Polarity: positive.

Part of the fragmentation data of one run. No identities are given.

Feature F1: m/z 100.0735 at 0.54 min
* 98.9837(0.20)
* 99.0463(0.12)
* 100.0750(1.00)

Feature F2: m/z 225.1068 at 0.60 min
* 95.0843(0.08)
* 129.0953(0.11)
* 132.0816(0.10)
* 162.0900(0.08)
* 172.9613(0.11)
* 189.0175(0.09)
* 190.0504(0.16)
* 206.0108(0.10)
* 206.0833(0.14)
* 225.1105(1.00)

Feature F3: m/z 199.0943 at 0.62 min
* 95.0483(0.16)
* 99.0815(0.10)
* 109.9729(0.09)
* 137.1311(0.09)
* 153.0891(0.11)
* 164.0304(0.09)
* 167.0296(0.09)
* 171.0637(0.11)
* 181.0871(0.16)
* 199.0953(1.00)

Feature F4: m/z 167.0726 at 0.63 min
* 84.9609(1.00)
* 91.0565(0.55)
* 102.0297(0.55)
* 106.0432(0.36)
* 121.0642(0.61)
* 125.0586(0.40)
* 137.0262(0.36)
* 149.0596(0.37)
* 151.0752(0.64)
* 162.0040(0.49)

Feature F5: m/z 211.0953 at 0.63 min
* 85.0661(0.09)
* 111.0461(0.09)
* 150.0516(0.09)
* 151.0384(0.16)
* 163.9412(0.08)
* 166.1216(0.09)
* 183.0179(0.09)
* 188.0368(0.11)
* 195.0721(0.18)
* 211.0977(1.00)

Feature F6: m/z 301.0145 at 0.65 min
* 185.0460(0.05)
* 185.0816(0.34)
* 186.0903(0.32)
* 187.0945(0.05)
* 206.0288(0.08)
* 221.0585(1.00)
* 222.0644(0.14)
* 223.0555(0.08)
* 268.1497(0.06)
* 301.0126(0.09)

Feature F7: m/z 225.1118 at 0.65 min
* 95.0471(0.11)
* 113.0591(0.14)
* 133.0277(0.07)
* 152.0715(0.07)
* 155.0195(0.07)
* 179.0487(0.07)
* 193.0312(0.10)
* 196.1018(0.13)
* 206.0774(0.20)
* 225.1100(1.00)

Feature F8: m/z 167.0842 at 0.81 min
* 79.0592(0.44)
* 84.9599(0.80)
* 97.0277(0.49)
* 113.9666(0.46)
* 123.0846(0.68)
* 125.9836(0.99)
* 127.0576(0.68)
* 151.0397(0.51)
* 153.0189(1.00)
* 158.0787(0.94)

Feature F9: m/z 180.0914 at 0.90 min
* 118.0475(0.13)
* 125.0960(0.13)
* 127.0519(0.08)
* 146.0736(0.10)
* 155.0429(0.10)
* 162.0774(0.14)
* 169.0666(0.11)
* 170.0757(0.09)
* 171.0829(1.00)
* 180.0925(0.62)

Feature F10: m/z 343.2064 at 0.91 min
* 181.0841(0.20)
* 183.0994(1.00)
* 184.1042(0.10)

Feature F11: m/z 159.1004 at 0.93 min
* 81.0677(0.09)
* 97.0668(0.20)
* 99.0885(0.06)
* 105.0406(0.08)
* 109.0391(0.06)
* 123.0806(0.05)
* 141.0918(1.00)
* 142.0974(0.12)
* 146.9669(0.06)
* 157.0850(0.05)

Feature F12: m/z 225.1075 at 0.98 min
* 87.0395(0.07)
* 95.0848(0.06)
* 114.0931(0.16)
* 137.0572(0.07)
* 149.0809(0.07)
* 178.0834(0.06)
* 191.0436(0.06)
* 196.1210(0.07)
* 207.1091(0.16)
* 225.1086(1.00)

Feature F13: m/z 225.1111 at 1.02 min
* 114.0914(0.10)
* 120.0458(0.08)
* 171.0287(0.12)
* 187.0421(0.12)
* 187.0801(0.09)
* 195.0607(0.11)
* 202.0237(0.10)
* 206.0860(0.10)
* 207.0955(0.09)
* 225.1086(1.00)

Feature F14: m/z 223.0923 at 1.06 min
* 100.0484(0.23)
* 139.0743(0.17)
* 141.0814(0.26)
* 166.1096(0.19)
* 186.0701(0.19)
* 187.0850(0.19)
* 207.1077(0.16)
* 212.0644(0.20)
* 217.1706(0.19)
* 223.0947(1.00)

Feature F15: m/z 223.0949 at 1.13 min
* 114.0185(0.04)
* 116.0723(0.03)
* 149.0960(0.02)
* 153.0006(0.03)
* 157.0493(0.03)
* 183.0636(0.03)
* 187.0950(0.02)
* 207.0652(0.03)
* 207.0993(0.03)
* 223.0956(1.00)

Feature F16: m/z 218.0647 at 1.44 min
* 95.0888(0.13)
* 99.0449(0.17)
* 141.0900(0.10)
* 145.0689(0.10)
* 154.0329(0.07)
* 165.0935(0.10)
* 167.1129(0.07)
* 183.1011(1.00)
* 208.0839(0.08)
* 218.0684(0.08)

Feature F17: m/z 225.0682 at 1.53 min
* 154.9438(0.43)
* 163.1458(0.35)
* 189.0683(0.49)
* 189.1241(0.38)
* 190.9619(0.40)
* 197.0147(0.38)
* 205.0612(0.42)
* 206.0661(0.54)
* 215.0769(0.43)
* 223.0920(1.00)

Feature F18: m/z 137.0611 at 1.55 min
* 95.0858(0.09)
* 97.0662(0.05)
* 126.0456(0.09)
* 134.0541(0.08)
* 135.0348(0.08)
* 137.0600(1.00)

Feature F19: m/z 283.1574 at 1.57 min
* 171.0390(0.43)
* 200.0416(0.49)
* 200.0662(0.49)
* 201.0464(0.43)
* 216.0904(0.59)
* 219.1382(0.52)
* 221.9082(1.00)
* 223.0891(0.94)
* 267.0861(0.46)
* 281.1393(0.49)

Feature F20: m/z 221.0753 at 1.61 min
* 112.9784(0.13)
* 115.0041(0.16)
* 137.1057(0.17)
* 144.9821(0.15)
* 167.0678(0.12)
* 179.0031(0.13)
* 202.0769(0.13)
* 221.0782(1.00)

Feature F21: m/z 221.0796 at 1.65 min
* 109.0630(0.61)
* 115.0350(0.56)
* 159.0568(0.61)
* 166.0865(0.53)
* 167.0760(0.92)
* 174.0520(0.78)
* 176.0398(0.67)
* 191.1028(0.53)
* 199.7906(0.64)
* 205.0593(1.00)

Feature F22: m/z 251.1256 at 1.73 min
* 121.1126(0.07)
* 125.0622(0.08)
* 147.0540(0.09)
* 155.1155(0.08)
* 190.0544(0.07)
* 194.0570(0.06)
* 210.0380(0.09)
* 224.0484(0.07)
* 238.9512(0.08)
* 251.1234(1.00)

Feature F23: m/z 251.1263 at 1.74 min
* 176.0695(0.06)
* 184.0744(0.05)
* 187.0207(0.05)
* 194.0619(0.05)
* 209.0514(0.06)
* 211.0146(0.05)
* 211.0892(0.07)
* 222.0510(0.04)
* 246.8605(0.06)
* 251.1261(1.00)

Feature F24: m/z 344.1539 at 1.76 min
* 123.0438(0.05)
* 139.0383(0.07)
* 153.0534(0.31)
* 154.0628(0.09)
* 185.0813(1.00)
* 193.0486(0.09)
* 211.0781(0.17)
* 241.0321(0.09)
* 261.0278(0.06)
* 344.1489(0.18)

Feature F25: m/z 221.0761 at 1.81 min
* 87.0445(0.76)
* 136.1193(1.00)
* 143.0562(0.73)
* 144.0808(0.67)
* 154.0303(0.76)
* 162.1042(0.73)
* 179.1079(0.70)
* 187.1306(0.88)
* 203.1317(0.91)
* 210.0473(0.85)

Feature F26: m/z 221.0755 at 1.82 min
* 97.0644(0.77)
* 148.0493(0.56)
* 148.0852(1.00)
* 151.0384(0.72)
* 161.0954(0.56)
* 163.1147(0.54)
* 185.0867(0.51)
* 192.9953(0.95)
* 197.9989(0.56)
* 200.1096(0.69)

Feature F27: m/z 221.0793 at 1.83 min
* 87.0535(0.05)
* 103.0536(0.04)
* 136.1123(0.04)
* 139.0717(0.06)
* 151.0697(0.05)
* 155.0318(0.05)
* 160.0406(0.07)
* 163.0998(0.04)
* 219.0327(0.06)
* 221.0796(1.00)

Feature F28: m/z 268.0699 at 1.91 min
* 111.0852(0.59)
* 119.0357(0.69)
* 155.0714(0.61)
* 163.1165(0.69)
* 167.0722(0.65)
* 183.1000(0.61)
* 209.0780(1.00)
* 237.0248(0.61)
* 249.1140(0.83)
* 260.0686(0.61)

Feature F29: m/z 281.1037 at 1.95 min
* 98.9742(0.14)
* 153.0656(0.16)
* 185.0710(0.13)
* 202.0522(0.14)
* 223.0547(0.22)
* 232.0613(0.23)
* 259.0682(0.60)
* 263.0996(0.17)
* 268.0700(1.00)
* 277.0761(0.40)

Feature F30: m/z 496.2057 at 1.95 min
* 133.0491(0.14)
* 153.0568(0.17)
* 170.0577(0.07)
* 185.0810(1.00)
* 209.0817(0.14)
* 251.1222(0.17)
* 267.1579(0.09)
* 281.1231(0.07)
* 283.1462(0.07)
* 317.1263(0.16)

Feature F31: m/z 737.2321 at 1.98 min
* 185.0786(0.16)
* 259.0652(0.13)
* 268.0722(0.08)
* 315.0945(0.08)
* 498.1522(1.00)
* 498.6508(0.65)
* 499.1505(0.14)
* 501.1581(0.19)
* 517.1375(0.14)
* 535.1462(0.08)

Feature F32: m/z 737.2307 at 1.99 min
* 115.0402(0.07)
* 185.0828(0.18)
* 397.1429(0.07)
* 441.1711(0.07)
* 498.1493(1.00)
* 498.6510(0.40)
* 499.1504(0.11)
* 500.1489(0.07)
* 501.1613(0.11)
* 517.1221(0.16)

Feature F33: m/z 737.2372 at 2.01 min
* 185.0804(0.25)
* 226.0056(0.06)
* 259.0567(0.07)
* 406.1100(0.07)
* 498.1490(1.00)
* 499.1501(0.23)
* 499.6587(0.11)
* 501.1579(0.11)
* 502.1702(0.08)
* 517.1250(0.15)

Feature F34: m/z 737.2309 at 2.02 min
* 87.0485(0.10)
* 115.0388(0.10)
* 185.0810(0.21)
* 281.0958(0.09)
* 351.1009(0.13)
* 498.1484(1.00)
* 498.6516(0.84)
* 499.1481(0.38)
* 501.1638(0.21)
* 517.1343(0.12)

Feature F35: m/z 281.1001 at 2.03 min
* 185.0821(0.37)
* 211.0525(0.10)
* 221.0799(0.08)
* 223.0564(0.11)
* 232.0606(0.22)
* 259.0660(0.28)
* 263.0874(0.16)
* 268.0712(1.00)
* 277.0748(0.20)
* 279.1181(0.07)

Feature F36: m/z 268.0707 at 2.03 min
* 159.0765(0.70)
* 191.1068(1.00)
* 192.0925(0.91)
* 195.0378(0.51)
* 199.0540(0.51)
* 231.1441(0.51)
* 232.0538(0.55)
* 248.0594(0.74)
* 259.0568(0.55)
* 260.1754(0.64)

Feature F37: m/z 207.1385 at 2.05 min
* 85.0350(0.25)
* 109.0950(0.32)
* 125.1397(0.26)
* 153.1041(0.24)
* 161.0524(0.46)
* 187.0638(0.25)
* 187.0864(0.35)
* 190.1300(0.30)
* 205.0551(0.27)
* 207.1402(1.00)

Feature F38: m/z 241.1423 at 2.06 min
* 86.0965(0.05)
* 95.0540(0.05)
* 128.0722(0.06)
* 177.0928(0.05)
* 181.0909(0.07)
* 197.1280(0.05)
* 207.0701(0.05)
* 223.1329(0.11)
* 228.1673(0.06)
* 241.1405(1.00)

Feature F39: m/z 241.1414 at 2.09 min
* 131.0567(0.06)
* 141.0917(0.04)
* 151.0509(0.05)
* 180.1363(0.04)
* 181.0769(0.05)
* 183.1278(0.04)
* 205.0911(0.08)
* 213.0814(0.05)
* 222.1354(0.05)
* 241.1425(1.00)

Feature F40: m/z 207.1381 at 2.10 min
* 85.0283(0.27)
* 101.0571(0.12)
* 105.0706(0.12)
* 107.0848(0.11)
* 123.0759(0.16)
* 141.0253(0.14)
* 149.0944(0.16)
* 160.0388(0.13)
* 196.0818(0.12)
* 207.1357(1.00)

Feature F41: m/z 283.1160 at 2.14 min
* 95.0480(0.14)
* 125.0663(0.15)
* 165.0900(0.12)
* 207.1015(0.17)
* 222.0854(0.16)
* 251.0877(0.11)
* 265.1432(0.42)
* 277.0360(0.13)
* 281.1324(0.31)
* 283.1192(1.00)

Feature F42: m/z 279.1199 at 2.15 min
* 136.0628(0.08)
* 167.0265(0.05)
* 171.1030(0.05)
* 190.0301(0.05)
* 243.1192(0.11)
* 260.1505(0.13)
* 261.1159(0.05)
* 264.1385(0.06)
* 270.0623(0.06)
* 279.1210(1.00)

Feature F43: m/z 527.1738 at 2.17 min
* 156.0117(0.33)
* 253.1452(0.13)
* 269.1320(0.20)
* 271.0314(0.65)
* 272.0368(0.28)
* 279.1207(0.13)
* 281.1346(0.18)
* 283.1161(0.17)
* 339.1407(0.18)
* 527.1681(1.00)

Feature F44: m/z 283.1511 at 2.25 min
* 140.0793(0.03)
* 166.0898(0.03)
* 167.0684(0.05)
* 181.0465(0.03)
* 191.1081(0.03)
* 211.0878(0.03)
* 223.1354(0.04)
* 265.1385(0.15)
* 281.1369(0.16)
* 283.1531(1.00)

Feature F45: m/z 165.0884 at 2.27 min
* 81.0649(0.06)
* 93.0693(0.07)
* 107.0513(0.08)
* 114.0457(0.09)
* 121.0987(0.08)
* 123.0385(0.07)
* 137.0607(0.06)
* 146.9984(0.07)
* 154.0607(0.11)
* 165.0907(1.00)

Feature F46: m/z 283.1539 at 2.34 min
* 165.0940(0.03)
* 184.1204(0.03)
* 189.0908(0.04)
* 217.1210(0.05)
* 247.1245(0.03)
* 249.0887(0.03)
* 251.0865(0.08)
* 265.1418(0.15)
* 281.1340(0.04)
* 283.1517(1.00)

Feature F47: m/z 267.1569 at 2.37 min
* 121.0667(0.05)
* 131.0902(0.04)
* 135.0795(0.04)
* 138.0542(0.04)
* 173.0973(0.04)
* 229.1200(0.05)
* 241.0785(0.04)
* 248.1387(0.05)
* 249.1488(0.15)
* 267.1570(1.00)

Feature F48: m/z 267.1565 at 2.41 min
* 109.0658(0.06)
* 157.0805(0.06)
* 189.0647(0.06)
* 213.1116(0.12)
* 223.2118(0.06)
* 249.1076(0.08)
* 249.1429(0.06)
* 250.1048(0.06)
* 265.1447(0.06)
* 267.1545(1.00)

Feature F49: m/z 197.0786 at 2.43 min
* 122.0365(0.10)
* 125.0589(0.10)
* 129.0059(0.10)
* 145.0315(0.10)
* 161.0937(0.10)
* 165.1867(0.13)
* 178.0885(0.19)
* 187.0693(0.14)
* 194.1103(0.10)
* 197.0800(1.00)

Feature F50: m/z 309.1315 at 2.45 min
* 167.0617(0.05)
* 169.0714(0.05)
* 189.0475(0.06)
* 190.0789(0.05)
* 204.1481(0.05)
* 234.0857(0.23)
* 251.1296(0.08)
* 293.1378(0.08)
* 307.1124(0.15)
* 309.1310(1.00)

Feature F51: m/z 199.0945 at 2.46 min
* 91.0540(0.08)
* 107.0496(0.09)
* 121.0944(0.08)
* 131.0839(0.08)
* 135.0836(0.08)
* 146.0433(0.09)
* 180.0916(0.10)
* 181.1157(0.10)
* 191.0196(0.07)
* 199.0956(1.00)

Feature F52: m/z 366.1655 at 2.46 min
* 150.0650(0.09)
* 152.0706(0.04)
* 192.0404(0.03)
* 234.1244(1.00)
* 235.1257(0.10)
* 263.0125(0.04)
* 329.1930(0.04)
* 349.1994(0.05)
* 364.1462(0.04)
* 366.1681(0.09)

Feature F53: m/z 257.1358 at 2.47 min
* 88.9429(0.08)
* 97.0680(0.07)
* 111.0800(0.11)
* 151.1181(0.08)
* 162.0944(0.07)
* 197.0774(0.07)
* 205.0914(0.07)
* 237.1073(0.09)
* 238.1558(0.11)
* 257.1378(1.00)

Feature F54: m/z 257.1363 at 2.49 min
* 102.0904(0.10)
* 123.0809(0.09)
* 138.0970(0.07)
* 156.0846(0.07)
* 174.0519(0.07)
* 181.0770(0.07)
* 198.1196(0.07)
* 238.1548(0.07)
* 241.1514(0.08)
* 257.1361(1.00)

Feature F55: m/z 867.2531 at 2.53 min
* 156.0104(0.36)
* 249.1133(0.20)
* 250.1173(0.05)
* 251.1282(0.04)
* 267.1195(0.13)
* 285.0206(1.00)
* 286.0231(0.18)
* 287.0187(0.25)
* 605.2063(0.04)
* 606.2208(0.05)

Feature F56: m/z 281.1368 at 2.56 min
* 99.0461(0.05)
* 165.0901(0.07)
* 167.0694(0.06)
* 217.1215(0.05)
* 226.0974(0.06)
* 238.0938(0.10)
* 251.1274(0.06)
* 265.1510(0.09)
* 279.1397(0.07)
* 281.1368(1.00)

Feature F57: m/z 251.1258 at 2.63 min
* 120.0829(0.11)
* 133.1021(0.07)
* 140.0737(0.14)
* 166.0315(0.08)
* 194.1933(0.10)
* 209.0495(0.07)
* 209.1351(0.08)
* 228.1983(0.07)
* 238.0667(0.08)
* 251.1250(1.00)

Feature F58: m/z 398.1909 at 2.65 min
* 136.0526(0.16)
* 150.0680(0.12)
* 159.0804(0.08)
* 241.0730(0.07)
* 248.1155(0.08)
* 248.1401(0.33)
* 266.1508(1.00)
* 267.1531(0.22)
* 303.1566(0.07)
* 398.1909(0.34)

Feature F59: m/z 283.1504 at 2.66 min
* 121.0284(0.23)
* 123.0427(0.75)
* 131.0871(0.12)
* 151.0452(0.16)
* 156.0104(0.47)
* 167.0684(0.14)
* 207.1024(0.16)
* 225.1056(0.25)
* 265.1465(0.13)
* 283.1498(1.00)

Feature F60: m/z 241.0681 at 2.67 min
* 121.1063(0.06)
* 122.1046(0.06)
* 143.1048(0.23)
* 145.0517(0.06)
* 181.0491(0.29)
* 193.1376(0.06)
* 195.1352(0.10)
* 205.1242(0.14)
* 229.1089(0.08)
* 241.0706(1.00)

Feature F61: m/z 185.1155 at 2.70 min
* 81.0319(0.05)
* 120.0879(0.06)
* 121.0964(0.08)
* 123.1195(0.05)
* 128.0437(0.06)
* 140.1162(0.05)
* 149.0873(0.10)
* 167.1132(0.06)
* 174.0603(0.10)
* 185.1148(1.00)

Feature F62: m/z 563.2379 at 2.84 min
* 209.0461(0.14)
* 227.0629(0.17)
* 245.0703(0.26)
* 263.0838(0.13)
* 285.1310(0.21)
* 295.1478(0.13)
* 301.0980(0.29)
* 307.1493(0.14)
* 319.1056(0.75)
* 563.2379(1.00)

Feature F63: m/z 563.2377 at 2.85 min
* 183.0517(0.17)
* 227.0631(0.41)
* 245.0707(0.22)
* 285.1296(0.53)
* 295.1575(0.21)
* 305.1400(0.22)
* 307.1525(0.29)
* 319.1049(0.56)
* 561.2711(0.18)
* 563.2331(1.00)

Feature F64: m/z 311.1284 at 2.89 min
* 151.0370(0.11)
* 191.0823(0.16)
* 211.0772(0.24)
* 219.0831(0.22)
* 237.0896(0.37)
* 241.0938(0.11)
* 251.1193(0.12)
* 293.1209(0.20)
* 309.1680(1.00)
* 311.1318(0.55)

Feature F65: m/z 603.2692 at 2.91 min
* 167.0717(0.06)
* 205.0869(0.08)
* 227.0585(0.16)
* 245.0702(0.34)
* 246.0741(0.06)
* 263.0800(0.43)
* 265.1054(0.06)
* 415.1635(1.00)
* 416.1686(0.22)
* 433.1741(0.06)

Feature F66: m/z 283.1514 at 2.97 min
* 80.0618(0.06)
* 99.0419(0.06)
* 125.0600(0.07)
* 125.0971(0.08)
* 175.1205(0.08)
* 197.1045(0.08)
* 254.1833(0.07)
* 265.1445(0.11)
* 266.1496(0.08)
* 283.1506(1.00)

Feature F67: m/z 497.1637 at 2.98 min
* 127.0760(0.04)
* 163.0717(0.06)
* 194.0574(0.03)
* 283.1514(0.04)
* 292.1329(0.04)
* 307.1530(0.08)
* 309.1649(0.05)
* 495.2435(0.08)
* 495.3034(0.04)
* 497.1627(1.00)

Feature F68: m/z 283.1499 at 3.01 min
* 107.0649(0.05)
* 123.0816(0.07)
* 199.0620(0.07)
* 202.1048(0.10)
* 227.0976(0.05)
* 247.1392(0.06)
* 249.1478(0.07)
* 265.1358(0.06)
* 267.1659(0.06)
* 283.1514(1.00)

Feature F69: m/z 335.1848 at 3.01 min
* 133.1004(0.07)
* 137.0593(0.07)
* 167.0555(0.07)
* 167.0745(0.08)
* 176.0827(0.07)
* 235.1158(0.06)
* 319.1532(0.08)
* 319.1859(0.06)
* 333.1680(0.10)
* 335.1826(1.00)

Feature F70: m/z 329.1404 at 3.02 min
* 149.0948(0.12)
* 211.0764(1.00)
* 212.0779(0.12)
* 218.0701(0.10)
* 225.0912(0.10)
* 251.1044(0.10)
* 253.0871(0.21)
* 293.1144(0.23)
* 311.1259(0.43)
* 312.1343(0.19)

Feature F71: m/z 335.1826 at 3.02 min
* 167.0683(0.08)
* 233.1235(0.12)
* 241.0862(0.06)
* 275.0910(0.08)
* 277.1345(0.07)
* 289.1432(0.08)
* 301.1459(0.07)
* 317.1641(0.07)
* 333.2167(0.08)
* 335.1847(1.00)

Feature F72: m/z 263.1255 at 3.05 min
* 125.0991(0.07)
* 151.1093(0.09)
* 153.0872(0.08)
* 159.0797(0.08)
* 167.1105(0.07)
* 171.1071(0.08)
* 192.0642(0.11)
* 205.1200(0.10)
* 234.1237(0.07)
* 263.1257(1.00)

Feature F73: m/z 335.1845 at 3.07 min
* 94.0697(0.05)
* 145.1057(0.05)
* 175.0435(0.05)
* 204.0562(0.06)
* 225.0547(0.05)
* 246.1154(0.09)
* 283.1204(0.05)
* 300.0644(0.07)
* 333.1697(0.06)
* 335.1844(1.00)

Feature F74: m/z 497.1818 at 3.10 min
* 151.0402(0.08)
* 191.1140(0.07)
* 271.1073(0.09)
* 323.1419(0.08)
* 405.1234(0.08)
* 434.1923(0.08)
* 495.1884(0.11)
* 495.2309(0.10)
* 495.2852(0.21)
* 497.1812(1.00)

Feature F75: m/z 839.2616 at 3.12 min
* 151.0401(0.44)
* 152.0434(0.07)
* 169.0493(0.09)
* 181.0494(1.00)
* 182.0522(0.09)
* 185.0828(0.11)
* 275.0898(0.08)
* 295.0823(0.08)
* 313.0920(0.19)
* 343.1066(0.11)

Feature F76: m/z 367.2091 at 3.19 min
* 135.0812(0.04)
* 181.0506(0.05)
* 251.1253(0.30)
* 252.1344(0.05)
* 291.1530(0.04)
* 293.1340(0.10)
* 309.1656(0.14)
* 349.1950(0.07)
* 365.1958(0.35)
* 367.2108(1.00)

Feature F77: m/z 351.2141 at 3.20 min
* 181.1208(0.03)
* 192.0892(0.04)
* 249.1443(0.03)
* 291.1246(0.03)
* 293.1661(0.03)
* 333.2099(0.09)
* 334.2067(0.06)
* 349.1610(0.05)
* 349.1932(0.08)
* 351.2126(1.00)

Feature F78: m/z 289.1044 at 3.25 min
* 109.0701(0.08)
* 184.0645(0.07)
* 209.1550(0.08)
* 227.0602(0.06)
* 237.0808(0.08)
* 247.0932(0.08)
* 251.1044(0.06)
* 253.1816(0.06)
* 287.0770(0.07)
* 289.1046(1.00)

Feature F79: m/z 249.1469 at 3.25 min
* 107.0483(0.09)
* 117.0680(0.09)
* 120.0917(0.10)
* 133.1044(0.11)
* 187.1089(0.09)
* 189.0597(0.10)
* 189.1181(0.10)
* 192.0371(0.09)
* 218.0506(0.11)
* 249.1492(1.00)

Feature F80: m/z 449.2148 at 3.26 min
* 95.0487(0.37)
* 202.1321(0.25)
* 235.0829(0.37)
* 247.1273(0.27)
* 251.1108(0.29)
* 319.1619(0.26)
* 333.1610(0.25)
* 415.1873(0.27)
* 447.2040(0.30)
* 449.2187(1.00)

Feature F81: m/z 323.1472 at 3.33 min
* 121.0621(0.09)
* 179.0686(0.09)
* 189.1306(0.10)
* 205.1190(0.08)
* 302.1187(0.08)
* 307.2048(0.11)
* 318.1523(0.08)
* 321.1714(0.31)
* 321.2230(0.12)
* 323.1482(1.00)

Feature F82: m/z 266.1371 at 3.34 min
* 133.0967(0.10)
* 167.1388(0.10)
* 187.1292(0.11)
* 196.0752(0.11)
* 202.1039(0.12)
* 207.1055(0.10)
* 238.1453(0.13)
* 248.1284(0.11)
* 249.1138(0.11)
* 266.1401(1.00)

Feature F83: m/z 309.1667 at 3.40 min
* 123.0881(0.08)
* 153.0123(0.06)
* 173.1298(0.06)
* 230.0963(0.06)
* 231.1607(0.06)
* 264.1179(0.06)
* 275.1711(0.06)
* 307.1334(0.07)
* 307.1718(0.11)
* 309.1671(1.00)

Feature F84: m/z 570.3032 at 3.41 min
* 184.0738(1.00)
* 185.0767(0.08)
* 187.1009(0.11)
* 325.0699(0.08)
* 327.1473(0.09)
* 361.1508(0.09)
* 417.1799(0.09)
* 567.3204(0.32)
* 568.3104(0.24)
* 570.3079(0.79)

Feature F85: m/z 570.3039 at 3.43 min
* 163.0432(0.19)
* 184.0739(1.00)
* 331.1137(0.13)
* 334.1728(0.15)
* 369.1495(0.16)
* 369.1791(0.21)
* 567.3109(0.52)
* 568.2741(0.17)
* 568.3242(0.21)
* 570.3053(0.90)

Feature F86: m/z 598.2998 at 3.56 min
* 124.9994(0.06)
* 131.0493(0.06)
* 184.0750(1.00)
* 227.0586(0.06)
* 263.0822(0.06)
* 301.0969(0.06)
* 380.1898(0.07)
* 595.3416(0.14)
* 596.3535(0.08)
* 598.3016(0.66)

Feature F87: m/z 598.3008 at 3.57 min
* 184.0737(1.00)
* 185.0818(0.05)
* 295.1010(0.09)
* 351.2163(0.06)
* 375.1769(0.05)
* 595.2711(0.11)
* 595.3345(0.12)
* 596.2292(0.07)
* 596.3495(0.08)
* 598.2976(0.95)

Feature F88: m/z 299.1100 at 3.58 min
* 107.0474(0.13)
* 185.0939(0.05)
* 199.0792(0.07)
* 203.1002(0.09)
* 212.0689(0.06)
* 237.0916(0.10)
* 247.0833(0.06)
* 279.1386(0.09)
* 297.1499(0.30)
* 299.1117(1.00)

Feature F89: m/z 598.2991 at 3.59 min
* 121.0309(0.09)
* 184.0732(0.73)
* 185.0768(0.17)
* 211.0933(0.10)
* 295.1375(0.08)
* 299.1134(0.08)
* 382.1898(0.07)
* 595.3489(0.24)
* 596.3322(0.09)
* 598.2955(1.00)

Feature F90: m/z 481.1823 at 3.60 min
* 180.0761(0.14)
* 183.1046(0.15)
* 273.0974(0.16)
* 280.1469(0.14)
* 339.1833(0.14)
* 461.2415(0.26)
* 479.2298(0.56)
* 479.2671(0.51)
* 479.3311(0.14)
* 481.1837(1.00)

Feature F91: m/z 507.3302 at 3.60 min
* 165.0920(1.00)
* 166.0945(0.14)
* 217.1435(0.18)
* 241.1004(0.15)
* 267.1582(0.14)
* 333.0822(0.14)
* 351.1271(0.13)
* 462.2220(0.13)
* 468.2260(0.17)
* 505.2546(0.34)

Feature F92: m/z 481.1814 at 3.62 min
* 167.1065(0.14)
* 204.1025(0.16)
* 213.1112(0.15)
* 225.1083(0.14)
* 393.2237(0.15)
* 441.1441(0.14)
* 448.1826(0.15)
* 478.2604(0.16)
* 479.2593(1.00)
* 481.1837(0.91)

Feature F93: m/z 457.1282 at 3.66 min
* 123.0864(0.08)
* 183.0611(0.08)
* 193.1512(0.08)
* 257.1093(0.08)
* 258.0930(0.09)
* 265.1476(0.09)
* 413.1158(0.09)
* 439.1921(0.08)
* 455.2293(0.21)
* 457.1291(1.00)

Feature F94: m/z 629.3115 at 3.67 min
* 211.0786(0.28)
* 223.0761(0.22)
* 237.0903(0.27)
* 251.1047(0.26)
* 261.1282(0.12)
* 279.1381(0.93)
* 280.1410(0.19)
* 297.1495(1.00)
* 298.1499(0.18)
* 315.1628(0.26)

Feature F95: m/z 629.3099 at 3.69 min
* 211.0742(0.21)
* 223.0748(0.10)
* 237.0910(0.18)
* 251.1045(0.21)
* 279.1392(0.94)
* 280.1405(0.16)
* 295.1330(0.08)
* 297.1481(1.00)
* 298.1525(0.31)
* 315.1604(0.16)

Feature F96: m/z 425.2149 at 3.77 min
* 149.1033(0.07)
* 205.0827(0.07)
* 283.1382(0.07)
* 285.1677(0.08)
* 351.2125(0.11)
* 389.2331(0.09)
* 407.2440(0.07)
* 423.2024(0.32)
* 423.2370(0.20)
* 425.2117(1.00)

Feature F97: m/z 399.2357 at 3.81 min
* 133.1022(0.10)
* 139.1149(0.09)
* 143.1054(0.08)
* 155.1059(0.08)
* 185.1291(0.09)
* 195.0971(0.09)
* 342.1769(0.08)
* 397.1968(0.21)
* 397.2630(0.10)
* 399.2340(1.00)

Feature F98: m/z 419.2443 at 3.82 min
* 93.0817(0.33)
* 161.0890(0.36)
* 167.0696(0.38)
* 183.0997(0.25)
* 192.0419(0.25)
* 236.0940(0.31)
* 243.0921(0.25)
* 361.2153(0.31)
* 417.1622(0.31)
* 417.2303(1.00)

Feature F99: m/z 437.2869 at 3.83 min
* 109.1117(0.05)
* 139.0730(0.06)
* 155.1148(0.06)
* 161.0867(0.06)
* 173.1219(0.05)
* 195.0984(0.08)
* 419.2491(0.06)
* 435.2392(0.48)
* 435.2673(0.95)
* 437.2866(1.00)

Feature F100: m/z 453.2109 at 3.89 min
* 125.0943(0.06)
* 209.0773(0.06)
* 249.1483(0.07)
* 335.1826(0.18)
* 393.2215(0.09)
* 433.2536(0.09)
* 450.2578(0.13)
* 451.1929(0.11)
* 451.2676(1.00)
* 453.2103(0.69)

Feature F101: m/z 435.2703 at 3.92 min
* 227.1305(0.07)
* 231.1211(0.08)
* 245.1412(0.06)
* 319.1533(0.08)
* 377.1960(0.06)
* 401.2153(0.06)
* 417.2650(0.08)
* 433.2195(0.21)
* 433.2504(0.27)
* 435.2746(1.00)

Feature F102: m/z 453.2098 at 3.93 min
* 209.0768(0.12)
* 251.1254(0.08)
* 265.1019(0.07)
* 309.1670(0.14)
* 335.1801(0.28)
* 433.2647(0.07)
* 450.2566(0.07)
* 451.1994(0.07)
* 451.2668(0.93)
* 453.2120(1.00)

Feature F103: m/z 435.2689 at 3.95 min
* 213.1084(0.06)
* 227.1261(0.11)
* 319.1436(0.05)
* 383.1950(0.04)
* 401.2187(0.08)
* 402.2206(0.04)
* 417.2601(0.05)
* 433.2248(0.11)
* 433.2535(0.16)
* 435.2716(1.00)

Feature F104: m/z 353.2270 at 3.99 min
* 137.0949(0.07)
* 161.0940(0.08)
* 179.1080(0.09)
* 295.1251(0.07)
* 333.2086(0.10)
* 334.2145(0.07)
* 351.1698(0.10)
* 351.2125(1.00)
* 351.2629(0.08)
* 353.2276(0.77)

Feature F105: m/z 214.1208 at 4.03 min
* 107.0839(0.10)
* 125.9816(0.10)
* 159.1131(0.08)
* 176.0887(0.09)
* 183.0863(0.09)
* 185.1018(0.10)
* 193.1031(0.10)
* 196.0786(0.10)
* 203.1113(0.08)
* 214.1216(1.00)

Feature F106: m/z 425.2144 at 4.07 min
* 111.0827(0.05)
* 183.0994(0.06)
* 221.1220(0.06)
* 252.1258(0.05)
* 268.1303(0.05)
* 409.2545(0.05)
* 423.1938(0.13)
* 423.2333(0.28)
* 423.2822(0.07)
* 425.2173(1.00)

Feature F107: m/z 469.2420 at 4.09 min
* 193.1234(0.09)
* 206.1064(0.10)
* 239.1330(0.10)
* 329.1547(0.08)
* 459.2029(0.08)
* 466.2099(0.07)
* 466.2514(0.15)
* 467.1692(0.08)
* 467.2593(0.47)
* 469.2432(1.00)

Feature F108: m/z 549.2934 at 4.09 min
* 81.0986(0.14)
* 149.0882(0.16)
* 171.1189(0.21)
* 183.1136(0.14)
* 207.1434(0.15)
* 276.1480(0.17)
* 309.1267(0.15)
* 435.2670(0.16)
* 547.2866(1.00)
* 547.3255(0.56)

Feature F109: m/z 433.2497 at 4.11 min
* 125.0974(0.15)
* 181.0481(0.11)
* 227.1316(0.45)
* 228.1308(0.14)
* 245.1387(1.00)
* 246.1394(0.14)
* 397.2267(0.23)
* 415.2336(0.43)
* 416.2364(0.15)
* 431.2229(0.15)

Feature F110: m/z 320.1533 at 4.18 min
* 107.0496(1.00)
* 133.0645(0.14)
* 170.0686(0.30)
* 179.0741(0.22)
* 188.0771(0.51)
* 189.1278(0.24)
* 249.0803(0.17)
* 267.0882(0.14)
* 283.1682(0.36)
* 284.1699(0.16)

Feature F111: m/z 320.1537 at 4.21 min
* 107.0502(1.00)
* 108.0481(0.14)
* 170.0676(0.46)
* 179.0724(0.25)
* 188.0781(0.55)
* 225.0420(0.15)
* 249.0798(0.17)
* 267.0899(0.27)
* 283.1678(0.21)
* 303.1623(0.16)

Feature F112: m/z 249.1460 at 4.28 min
* 77.0591(0.09)
* 81.0697(0.08)
* 83.0503(0.09)
* 141.0421(0.09)
* 151.0694(0.09)
* 157.0470(0.10)
* 163.1490(0.09)
* 203.1427(0.09)
* 220.1319(0.08)
* 249.1474(1.00)

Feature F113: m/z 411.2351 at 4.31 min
* 123.0807(0.10)
* 133.0979(0.09)
* 167.1097(0.09)
* 191.1458(0.09)
* 240.1630(0.17)
* 251.1296(0.08)
* 391.2393(0.09)
* 393.2661(0.16)
* 409.2501(0.18)
* 411.2361(1.00)

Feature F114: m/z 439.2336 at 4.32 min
* 155.1089(0.12)
* 246.1403(0.11)
* 267.0869(0.10)
* 312.1234(0.15)
* 419.2720(0.15)
* 421.2163(0.11)
* 436.2768(0.29)
* 437.2155(0.34)
* 437.2690(0.22)
* 439.2324(1.00)

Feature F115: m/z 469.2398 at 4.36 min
* 199.0739(0.07)
* 211.0749(0.11)
* 211.0973(0.11)
* 300.1255(0.07)
* 310.1340(0.07)
* 318.1386(1.00)
* 319.1417(0.17)
* 466.2477(0.10)
* 467.2209(0.39)
* 469.2422(0.91)

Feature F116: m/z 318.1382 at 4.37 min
* 105.0756(0.11)
* 107.0470(0.10)
* 199.0732(0.11)
* 211.0761(0.22)
* 273.0433(0.11)
* 277.1028(0.21)
* 281.1579(0.14)
* 293.0516(0.12)
* 300.0399(0.12)
* 318.1357(1.00)

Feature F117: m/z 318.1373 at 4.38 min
* 179.0021(0.10)
* 199.0749(0.07)
* 211.0708(0.14)
* 221.1594(0.07)
* 229.1054(0.07)
* 253.1584(0.06)
* 266.1519(0.09)
* 281.1527(0.07)
* 282.1629(0.10)
* 318.1388(1.00)

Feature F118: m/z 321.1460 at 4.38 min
* 83.0498(0.16)
* 93.0700(0.18)
* 107.0817(0.11)
* 163.0744(0.11)
* 163.0946(0.12)
* 179.1095(0.11)
* 189.1115(0.15)
* 211.0704(0.12)
* 319.1895(0.18)
* 321.1500(1.00)
